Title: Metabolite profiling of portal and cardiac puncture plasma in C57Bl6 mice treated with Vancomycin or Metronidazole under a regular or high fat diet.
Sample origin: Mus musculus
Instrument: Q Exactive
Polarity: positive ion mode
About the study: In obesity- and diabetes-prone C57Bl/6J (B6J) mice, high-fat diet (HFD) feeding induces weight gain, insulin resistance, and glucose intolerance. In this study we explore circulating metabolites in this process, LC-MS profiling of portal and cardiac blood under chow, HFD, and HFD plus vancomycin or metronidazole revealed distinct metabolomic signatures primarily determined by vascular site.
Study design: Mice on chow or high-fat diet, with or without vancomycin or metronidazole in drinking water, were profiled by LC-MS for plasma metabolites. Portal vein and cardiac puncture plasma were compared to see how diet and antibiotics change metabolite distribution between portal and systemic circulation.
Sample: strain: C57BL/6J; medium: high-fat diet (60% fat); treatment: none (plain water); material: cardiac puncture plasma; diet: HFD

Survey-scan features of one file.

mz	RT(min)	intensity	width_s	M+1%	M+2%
469.807	6.03	2.5e5	3	-	-
630.164	6.03	2.4e5	2	29	-
186.221	6.04	6.2e5	3	-	-
463.813	6.04	2.5e5	3	-	-
353.219	6.04	1.7e6	3	24	4
434.154	6.04	2.1e5	3	-	-
195.148	6.04	2.6e5	3	-	-
409.063	6.05	1.1e6	3	16	8
202.215	6.05	6.0e5	3	14	-
306.240	6.05	2.6e5	3	-	-
773.154	6.05	4.2e5	2	31	24
114.091	6.05	1.8e5	13	-	-
131.155	6.06	5.9e5	3	-	-
157.169	6.06	2.1e5	3	-	-
510.355	6.06	2.0e5	2	-	-
319.220	6.06	2.0e5	10	-	-
425.037	6.06	4.3e5	3	-	-
246.093	6.06	2.0e5	4	-	-
139.122	6.07	1.8e5	18	-	-
544.378	6.07	1.8e5	3	-	-
302.212	6.07	1.9e6	3	16	5
131.164	6.07	4.3e5	3	-	-
140.999	6.08	3.8e5	14	-	-
295.285	6.08	6.4e5	2	16	32
637.463	6.08	3.7e5	3	63	-
420.175	6.08	2.8e5	3	28	-
163.132	6.08	6.8e5	70	-	-
228.267	6.09	1.7e6	3	18	-
250.078	6.09	1.4e6	6	-	-
183.091	6.09	2.2e5	3	-	-
144.981	6.09	1.8e6	7	-	-
102.127	6.09	5.6e5	6	9	-
143.153	6.09	1.8e5	30	-	-
202.052	6.10	4.7e5	4	10	-
135.101	6.10	2.5e5	69	-	-
300.197	6.11	1.4e6	3	17	5
432.277	6.11	1.2e6	5	20	3
430.227	6.11	8.6e5	3	22	-
228.096	6.12	1.6e6	4	10	-
300.287	6.12	3.8e5	4	-	-
477.167	6.12	3.5e5	4	-	-
102.127	6.12	6.4e5	2	-	-
274.089	6.12	5.5e5	3	17	5
124.086	6.12	5.0e5	29	9	-
101.070	6.12	4.6e5	18	-	-
628.323	6.12	2.9e5	4	32	-
173.106	6.13	1.1e6	2	11	-
171.185	6.13	1.7e5	29	-	-
206.080	6.13	4.0e5	4	15	-
136.075	6.13	3.0e5	4	10	-
144.981	6.14	1.5e6	1	-	-
80.024	6.14	4.4e5	1	-	-
517.302	6.14	2.4e5	5	21	-
173.106	6.14	1.2e6	2	10	-
521.254	6.14	1.7e5	5	27	-
245.088	6.15	5.1e5	4	-	-
173.077	6.15	3.3e5	7	7	-
623.447	6.15	1.7e5	3	72	-
81.017	6.15	1.1e6	3	-	-
292.225	6.15	2.5e5	3	20	-
289.038	6.15	1.9e5	3	-	-
144.981	6.17	1.9e6	4	-	-
146.979	6.17	1.1e6	21	-	-
516.298	6.17	9.0e5	7	-	-
276.197	6.17	2.5e5	3	-	-
124.075	6.17	3.6e5	3	10	-
280.073	6.17	2.4e5	2	-	-
144.174	6.17	1.8e5	2	-	-
187.143	6.17	1.7e5	3	-	-
264.078	6.17	1.0e6	3	14	-
86.059	6.17	7.3e5	3	4	-
231.115	6.17	6.8e5	62	16	-
132.047	6.17	2.1e5	2	-	-
274.181	6.18	1.6e6	3	-	-
365.102	6.18	7.3e5	2	12	-
286.153	6.18	2.2e5	2	-	-
257.155	6.18	1.8e5	2	-	-
127.072	6.18	1.7e5	2	-	-
232.062	6.18	1.4e6	3	9	-
343.121	6.18	7.2e5	2	-	-
255.078	6.19	1.4e6	3	16	-
474.202	6.19	5.9e5	3	-	-
217.103	6.19	4.3e5	2	-	-
79.022	6.19	2.8e5	2	-	-
543.236	6.20	2.9e6	3	27	-
189.122	6.20	1.0e6	2	-	-
354.135	6.20	5.3e5	2	-	-
369.381	6.20	1.3e6	2	-	-
253.116	6.20	8.2e5	2	-	-
208.042	6.21	7.5e5	1	-	-
77.037	6.21	9.3e5	2	-	-
160.010	6.21	3.6e5	1	-	-
91.053	6.21	3.1e5	2	-	-
171.075	6.21	5.5e5	1	-	-
123.060	6.22	1.2e6	3	-	-
118.064	6.23	1.8e6	4	-	-
144.080	6.23	1.5e6	3	-	-
120.056	6.23	1.4e6	2	-	-
640.060	6.24	1.6e6	3	-	-
160.072	6.24	6.5e5	5	-	-
126.065	6.24	2.1e6	2	-	-
78.045	6.25	1.8e6	3	-	-
230.083	6.25	2.5e6	3	-	-
160.013	6.25	1.6e6	2	-	-
168.043	6.27	3.4e5	1	-	-
773.069	6.27	1.1e6	4	-	-
216.084	6.27	9.0e5	1	-	-
360.072	6.27	8.5e5	2	-	-
143.048	6.28	1.4e6	3	-	-
273.016	6.28	8.3e5	4	-	-
158.026	6.28	9.0e5	20	-	-
398.030	6.29	1.6e6	5	-	-
127.018	6.29	1.3e6	3	-	-
130.158	6.29	9.7e5	7	-	-
751.087	6.29	8.0e5	2	-	-
252.033	6.29	4.6e5	2	-	-
466.326	6.29	4.5e5	2	-	-
248.166	6.29	6.9e5	3	-	-
775.066	6.29	3.8e5	2	-	-
523.045	6.29	1.3e6	4	-	-
333.124	6.29	7.6e5	2	-	-
232.168	6.29	3.3e5	2	-	-
278.209	6.29	3.2e5	2	-	-
518.089	6.29	2.9e5	1	-	-
391.281	6.30	3.4e5	1	-	-
400.026	6.30	2.4e5	2	-	-
309.178	6.30	3.1e5	2	-	-
525.041	6.31	2.3e5	2	-	-
151.096	6.31	5.6e5	18	-	-
319.108	6.31	5.6e5	3	-	-
87.055	6.31	2.2e5	7	-	-
142.025	6.32	2.0e5	2	-	-
189.029	6.32	1.9e5	3	-	-
286.272	6.32	5.4e5	4	19	-
300.199	6.32	2.7e5	16	-	-
114.091	6.32	1.8e5	11	-	-
467.294	6.32	1.8e5	3	-	-
239.147	6.33	3.8e5	17	-	-
278.123	6.33	2.8e5	3	-	-
341.081	6.33	2.7e5	3	-	-
504.295	6.33	2.2e5	1	-	-
256.174	6.33	2.0e5	5	-	-
451.087	6.33	2.2e5	3	-	-
528.304	6.33	1.8e5	3	16	-
83.060	6.33	4.4e5	14	-	-
257.093	6.33	4.4e5	3	-	-
457.310	6.33	2.1e5	2	-	-
195.122	6.34	1.0e6	18	-	-
169.985	6.34	9.5e5	3	-	-
132.101	6.34	3.6e5	4	-	-
199.041	6.34	2.9e5	3	-	-
139.122	6.34	2.2e5	4	-	-
240.179	6.34	2.0e5	5	-	-
102.127	6.34	9.1e5	5	-	-
173.164	6.34	5.4e5	4	17	-
122.096	6.34	3.1e5	16	-	-
141.065	6.34	2.9e5	3	-	-
163.132	6.35	7.0e5	19	-	-
438.295	6.35	5.1e5	3	25	-
166.085	6.35	2.0e5	2	-	-
142.158	6.35	2.0e5	3	-	-
123.091	6.35	1.9e5	7	-	-
100.111	6.35	1.8e5	6	-	-
130.060	6.35	1.8e5	6	-	-
476.303	6.35	1.0e6	4	24	4
81.017	6.35	8.5e5	18	-	-
349.047	6.35	1.9e5	3	-	-
327.065	6.36	2.4e6	4	14	-
423.268	6.36	6.1e5	3	22	-
349.119	6.36	2.0e5	3	-	-
196.153	6.36	1.7e5	4	-	-
259.073	6.36	1.7e5	2	-	-
548.272	6.37	5.1e5	3	34	-
205.047	6.37	3.8e5	4	-	-
220.107	6.37	1.9e5	4	-	-
198.184	6.37	4.8e5	20	-	-
160.075	6.37	2.2e5	2	-	-
177.101	6.37	1.8e5	2	-	-
104.061	6.38	5.7e5	3	-	-
255.078	6.38	2.4e5	3	-	-
455.331	6.38	1.7e5	2	-	-
560.324	6.38	1.1e6	6	29	-
121.087	6.38	2.8e5	5	-	-
279.168	6.38	1.7e5	3	-	-
565.279	6.39	4.3e5	5	-	-
100.075	6.39	2.3e5	5	-	-
103.053	6.39	2.2e5	5	-	-
281.111	6.39	2.8e6	3	14	1
226.052	6.39	2.6e6	4	11	-
504.304	6.39	7.6e5	3	-	-
167.015	6.39	2.6e5	4	-	-
296.093	6.39	2.1e5	3	-	-
524.272	6.40	4.8e5	3	30	-
604.141	6.40	2.5e6	3	33	24
425.078	6.40	1.8e6	4	18	11
104.061	6.40	6.3e5	3	-	-
626.122	6.40	5.8e5	4	-	-
121.064	6.41	9.6e5	4	11	-
138.091	6.41	5.9e5	4	-	-
505.307	6.41	2.5e5	2	-	-
